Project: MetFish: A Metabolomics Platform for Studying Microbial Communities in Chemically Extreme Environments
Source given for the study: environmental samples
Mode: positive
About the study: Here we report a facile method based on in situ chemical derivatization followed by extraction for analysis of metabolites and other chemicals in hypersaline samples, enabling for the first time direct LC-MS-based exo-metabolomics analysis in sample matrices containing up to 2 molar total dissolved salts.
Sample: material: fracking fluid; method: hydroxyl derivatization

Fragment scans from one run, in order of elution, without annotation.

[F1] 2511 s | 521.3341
311.0622 100
254.9628 70
254.9991 61
240.9839 58
256.9783 37
268.9788 34
381.1404 29
325.0777 26
270.9945 24
327.0566 21
313.0780 19
274.9893 16
325.0410 15
272.9734 11
312.0634 11
383.1567 9
327.0928 8
255.9620 7

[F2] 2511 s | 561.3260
561.3265 100
148.0758 12
123.1171 10
488.4471 4
116.0533 4
172.1160 3
185.1139 3
156.1122 3
57.0707 2
393.7085 2
458.3048 2
505.4384 2

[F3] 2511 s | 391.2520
229.0019 100
214.9863 40
213.0070 33
197.0122 20
253.0746 19
247.0126 15
269.0696 14
285.0646 13
198.9913 11
267.0905 11
232.9969 10
149.0237 10
230.0022 7
230.9812 7
283.0854 6
210.9906 5
391.2525 4

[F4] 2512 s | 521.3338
311.0622 100
254.9629 73
254.9990 60
240.9839 59
256.9785 38
268.9789 31
381.1408 28
270.9945 27
325.0778 25
327.0566 21
313.0780 16
274.9893 15
325.0411 15
312.0634 12
255.9639 9
272.9735 8
327.0933 7
257.0143 7

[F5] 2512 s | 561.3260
561.3266 100
148.0755 11
123.1171 9
172.1157 4
488.4484 3
148.8781 2
60.9665 2
81.0708 2
190.9714 1
217.1419 1

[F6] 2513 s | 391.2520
229.0019 100
214.9863 43
213.0070 32
197.0121 18
253.0746 15
269.0698 14
285.0645 12
198.9911 11
247.0126 11
230.0018 8
267.0905 8
149.0238 8
230.9817 8
210.9912 7
232.9965 7
283.0846 5
391.2531 4

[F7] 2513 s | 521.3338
311.0623 100
254.9633 82
240.9840 69
254.9996 61
256.9789 41
270.9944 34
268.9788 30
325.0783 27
381.1407 23
327.0571 21
313.0778 19
274.9894 15
312.0630 13
325.0413 12
272.9739 7
383.1562 7
255.9633 7
327.0939 7

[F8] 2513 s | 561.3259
561.3262 100
123.1174 14
148.0757 10
488.4477 3
116.0532 3
282.2799 2
172.1162 2
118.1304 2
297.7852 2
153.0557 2
84.0432 2
150.8373 1

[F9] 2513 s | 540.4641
540.4642 100
172.1158 16
116.0534 8
206.1035 6
229.0014 2
392.2530 2
391.2521 1
253.0742 1
267.0900 1
283.0856 1
230.0017 1
173.1189 1

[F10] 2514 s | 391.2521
229.0019 100
214.9863 42
213.0069 31
197.0122 19
253.0747 18
269.0697 13
247.0125 12
198.9914 12
285.0645 11
230.0018 9
232.9967 8
230.9810 8
149.0238 7
267.0906 7
210.9911 7
283.0853 5

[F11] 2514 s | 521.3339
311.0622 100
254.9630 76
254.9992 63
240.9839 58
268.9788 35
256.9785 32
325.0779 29
381.1406 27
270.9945 25
327.0567 19
274.9894 18
313.0779 18
325.0411 15
312.0630 13
272.9735 12
255.9632 7
327.0937 7
257.0146 7

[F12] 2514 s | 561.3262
561.3267 100
123.1178 10
148.0759 8
488.4461 6
172.1148 2
138.1283 2
116.0529 2
167.9926 2
263.8775 1

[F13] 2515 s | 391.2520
229.0019 100
214.9862 37
213.0070 31
253.0746 18
197.0121 18
247.0124 16
269.0696 14
285.0646 14
198.9913 12
232.9968 11
267.0904 9
230.0020 8
149.0237 8
230.9814 7
283.0850 6
210.9911 6
391.2525 4
248.9920 4

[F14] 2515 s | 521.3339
311.0623 100
254.9631 74
254.9994 58
240.9839 58
256.9788 33
268.9787 33
325.0782 26
381.1407 26
270.9945 22
327.0569 19
274.9893 18
313.0780 17
325.0414 16
312.0624 15
272.9738 13
130.1595 11
255.9636 8
257.0145 8

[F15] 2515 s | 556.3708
391.2522 100
229.0019 91
253.0749 36
267.0902 36
283.0849 28
213.0069 23
269.0694 23
311.0616 20
285.0646 20
172.1153 16
148.0756 13
247.0122 13
323.1519 13
392.2545 12
197.0117 12
381.1393 11
214.9861 11
325.0768 10

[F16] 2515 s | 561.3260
561.3264 100
148.0764 10
123.1172 8
488.4456 7
172.1158 2
422.3967 2
81.0704 1
438.7949 1
529.3391 1
170.1104 1
109.1235 1

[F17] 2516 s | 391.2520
229.0019 100
214.9862 37
213.0070 29
253.0747 20
197.0120 16
247.0124 15
269.0698 14
285.0645 14
198.9914 11
232.9968 10
267.0906 9
230.0021 8
149.0237 8
283.0847 7
230.9814 6
210.9910 6
391.2521 4

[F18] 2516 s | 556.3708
229.0018 100
391.2519 88
267.0905 38
269.0697 32
213.0066 29
253.0749 27
285.0639 26
283.0854 26
392.2551 17
311.0622 17
197.0120 16
214.9860 14
381.1391 11
247.0116 11
325.0773 10
116.0534 9
172.1158 9
254.9986 8

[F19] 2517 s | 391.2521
229.0019 100
214.9862 41
213.0070 33
253.0747 20
197.0120 19
247.0123 16
269.0699 14
285.0644 13
198.9914 13
232.9971 10
267.0904 10
149.0237 9
230.9811 8
230.0018 8
283.0857 7
391.2524 5
210.9916 5
248.9918 4

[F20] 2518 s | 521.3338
311.0623 100
254.9631 68
254.9992 56
240.9839 52
381.1408 38
268.9788 31
325.0780 30
256.9790 28
270.9944 21
325.0413 19
130.1594 18
327.0567 18
313.0775 16
274.9897 16
312.0627 11
327.0935 10
272.9738 9
383.1570 9

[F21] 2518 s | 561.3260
561.3265 100
123.1171 18
488.4468 7
172.1162 4
148.0752 3
248.0215 2
313.7924 2
308.1224 2

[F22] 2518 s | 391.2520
229.0019 100
214.9863 40
213.0071 30
253.0749 19
197.0122 17
269.0695 15
247.0125 14
285.0646 12
198.9915 12
232.9971 11
267.0902 10
149.0238 8
230.0019 8
283.0847 6
230.9816 6
210.9913 5
391.2519 5

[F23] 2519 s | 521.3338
311.0623 100
254.9631 70
240.9839 56
254.9994 55
268.9787 32
325.0781 28
256.9788 26
381.1408 26
270.9944 22
327.0570 21
274.9894 18
313.0779 16
325.0413 16
312.0632 13
272.9738 11
130.1594 10
383.1564 8
327.0942 8

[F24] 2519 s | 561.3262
561.3265 100
123.1171 13
148.0755 7
488.4473 7
422.4008 3
172.1160 3
116.0531 2
138.1276 2
311.0650 2
167.9935 2
535.1019 2
81.0705 1
482.1753 1
419.0185 1
517.0798 1
154.1667 1
72.8856 1
381.9387 1

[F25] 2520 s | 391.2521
229.0019 100
213.0070 30
214.9862 27
253.0745 26
267.0900 23
285.0645 20
269.0695 19
197.0121 18
391.2526 17
247.0123 14
283.0851 14
149.0235 9
198.9915 9
230.0021 8
232.9968 7
230.9816 6
210.9907 6

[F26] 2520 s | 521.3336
311.0622 100
254.9631 71
254.9993 55
240.9838 54
256.9787 34
268.9788 31
381.1407 29
325.0781 27
270.9944 23
327.0571 20
313.0778 17
130.1594 17
274.9895 16
312.0629 15
325.0413 14
327.0938 9
255.9635 9
272.9737 8

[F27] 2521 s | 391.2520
229.0019 100
213.0070 32
214.9862 29
253.0748 28
269.0695 22
197.0121 20
267.0902 19
285.0647 19
391.2533 15
283.0851 13
247.0124 11
230.0016 10
198.9912 9
210.9913 7
149.0238 7
232.9968 7
230.9817 6

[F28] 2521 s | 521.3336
311.0622 100
254.9629 63
254.9991 49
240.9839 45
325.0777 30
381.1408 29
256.9789 26
268.9790 25
270.9946 23
327.0565 20
325.0410 16
313.0779 15
274.9887 14
312.0624 12
130.1594 11
383.1565 8
272.9737 8
327.0937 7

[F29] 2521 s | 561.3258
561.3266 100
123.1172 14
488.4484 5
148.0764 4
172.1158 4
138.1278 3
163.9716 3
162.0911 3
236.1855 3
393.0960 2

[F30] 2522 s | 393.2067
116.0534 100
172.1159 64
57.0707 62
204.0879 27
59.9912 22
230.0019 17
230.9995 16
229.0018 14
89.0425 7
214.9856 6
215.9856 5
55.0550 5
128.1434 4
215.0045 4
216.9843 4
